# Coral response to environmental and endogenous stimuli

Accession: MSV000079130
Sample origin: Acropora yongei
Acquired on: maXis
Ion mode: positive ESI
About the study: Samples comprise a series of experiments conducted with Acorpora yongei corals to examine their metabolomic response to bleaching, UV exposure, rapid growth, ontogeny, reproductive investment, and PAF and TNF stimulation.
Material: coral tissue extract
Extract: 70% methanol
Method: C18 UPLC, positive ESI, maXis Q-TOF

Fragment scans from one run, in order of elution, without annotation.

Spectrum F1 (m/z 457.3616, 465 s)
mz,intensity
182.093,39
219.211,38
243.141,50
295.209,40
301.140,46
313.199,100
325.136,48
359.181,53
392.189,57
401.147,42

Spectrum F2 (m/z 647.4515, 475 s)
mz,intensity
279.089,12
305.166,12
327.216,11
328.207,11
343.193,100
344.192,31
361.206,31
587.311,13
644.368,13
647.456,12

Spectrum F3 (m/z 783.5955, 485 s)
mz,intensity
385.270,6
403.281,100
404.288,24
405.286,5
407.276,13
408.275,3

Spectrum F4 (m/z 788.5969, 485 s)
mz,intensity
184.078,9
226.955,8
403.278,31
404.285,49
405.288,9
407.278,100
408.280,54
409.278,14
409.303,14
429.259,25

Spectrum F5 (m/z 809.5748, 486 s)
mz,intensity
226.955,37
294.941,30
403.280,100
404.281,23
405.293,33
427.242,48
429.259,72
430.258,37
430.308,17
807.519,18

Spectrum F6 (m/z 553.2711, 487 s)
mz,intensity
158.967,89
173.078,100
319.191,87
350.904,90
395.046,73
401.261,73
407.283,87
511.294,65
517.406,76
551.372,89

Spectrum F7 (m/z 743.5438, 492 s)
mz,intensity
200.953,6
249.893,8
381.122,6
383.255,100
384.256,23
385.262,10
403.162,6
404.927,6
406.963,6
427.263,9

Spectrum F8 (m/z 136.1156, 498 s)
mz,intensity
91.054,16
95.075,10
96.077,16
104.054,12
105.055,15
106.063,48
120.079,95
121.087,100
121.109,11
134.096,36

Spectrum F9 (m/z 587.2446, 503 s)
mz,intensity
123.039,30
200.956,31
399.183,32
482.187,31
511.212,32
514.233,32
527.198,29
543.245,100
544.234,29
584.377,41

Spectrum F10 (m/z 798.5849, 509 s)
mz,intensity
119.089,8
177.096,9
184.072,100
185.075,8
185.107,8
226.951,9
283.203,11
463.201,8
661.289,8
780.539,8

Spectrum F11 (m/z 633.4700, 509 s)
mz,intensity
117.069,21
125.946,19
137.135,20
145.104,30
158.966,40
211.144,19
226.949,100
257.221,20
331.230,20
492.471,23

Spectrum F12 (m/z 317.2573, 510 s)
mz,intensity
93.071,55
105.070,100
107.086,58
119.085,90
121.101,89
131.085,94
133.100,94
135.115,59
159.117,67
161.132,66

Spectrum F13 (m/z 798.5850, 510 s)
mz,intensity
184.073,100
185.079,14
307.912,13
381.293,15
439.252,11
498.226,12
533.593,16
558.316,12
582.864,12
796.447,16

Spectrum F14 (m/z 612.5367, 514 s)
mz,intensity
135.080,60
158.968,57
195.170,77
200.947,75
280.881,49
297.203,100
298.214,55
312.869,49
362.882,60
610.514,67

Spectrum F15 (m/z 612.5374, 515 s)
mz,intensity
121.104,52
137.109,37
201.952,34
213.133,37
226.950,34
252.887,35
253.099,39
297.207,100
298.211,47
610.482,53

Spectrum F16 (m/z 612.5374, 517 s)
mz,intensity
123.039,48
123.121,42
158.964,46
177.165,49
284.109,41
297.206,100
341.856,50
379.918,43
381.156,43
535.281,43

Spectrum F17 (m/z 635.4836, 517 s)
mz,intensity
165.121,15
203.199,15
211.147,15
216.924,15
226.952,100
294.936,20
332.229,15
333.241,18
373.248,15
588.846,16

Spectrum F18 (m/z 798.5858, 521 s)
mz,intensity
184.072,100
185.074,14
186.078,13
371.137,14
431.312,13
432.324,13
456.835,14
611.231,14
662.807,14
780.575,17

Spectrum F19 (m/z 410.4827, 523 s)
mz,intensity
127.153,52
140.956,52
165.159,58
169.049,49
186.216,100
243.289,48
243.926,46
343.147,52
345.822,53
408.279,79

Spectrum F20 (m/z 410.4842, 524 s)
mz,intensity
95.086,86
150.125,100
186.220,62
191.998,72
214.241,67
242.282,62
325.155,58
343.209,83
363.168,75
365.193,87

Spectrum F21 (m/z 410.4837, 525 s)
mz,intensity
90.975,76
150.126,61
157.001,64
186.223,100
187.219,57
191.109,63
242.288,76
255.110,65
350.236,58
371.151,57

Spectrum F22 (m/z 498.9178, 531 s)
mz,intensity
121.063,15
158.963,100
176.972,11
182.893,10
200.955,10
227.956,10
285.102,9
308.921,9
385.234,11
437.146,12

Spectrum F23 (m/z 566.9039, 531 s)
mz,intensity
145.111,13
158.964,13
197.081,15
226.951,100
278.185,13
294.937,22
362.927,39
367.102,14
415.367,14
432.282,13

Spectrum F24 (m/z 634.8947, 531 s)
mz,intensity
126.067,12
158.961,20
169.054,13
226.951,100
226.985,12
362.926,30
494.854,12
551.372,13
632.349,11
633.250,15

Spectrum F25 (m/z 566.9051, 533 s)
mz,intensity
104.103,12
158.964,47
218.928,13
226.949,100
227.961,15
250.879,14
263.088,15
335.899,13
520.517,14
549.226,14

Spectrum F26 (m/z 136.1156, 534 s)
mz,intensity
95.083,10
104.048,11
105.056,10
106.066,9
120.080,63
121.088,100
121.879,10
122.092,29
134.095,22
136.112,15

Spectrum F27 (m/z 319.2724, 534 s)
mz,intensity
107.082,51
109.101,34
119.084,34
121.102,25
131.085,100
135.117,26
137.116,28
145.098,33
147.115,40
171.117,34

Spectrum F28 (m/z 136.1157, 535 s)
mz,intensity
55.900,8
104.047,7
106.064,22
107.069,10
118.062,7
119.070,7
120.082,33
121.088,100
132.078,7
134.095,20

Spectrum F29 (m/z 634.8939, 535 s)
mz,intensity
90.975,17
144.099,14
151.147,13
158.963,20
175.150,16
226.952,100
279.195,16
280.891,13
362.922,22
419.262,13

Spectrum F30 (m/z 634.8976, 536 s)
mz,intensity
153.054,17
200.955,19
207.107,24
226.952,100
280.897,17
294.869,17
298.915,20
301.139,17
362.920,18
633.387,24
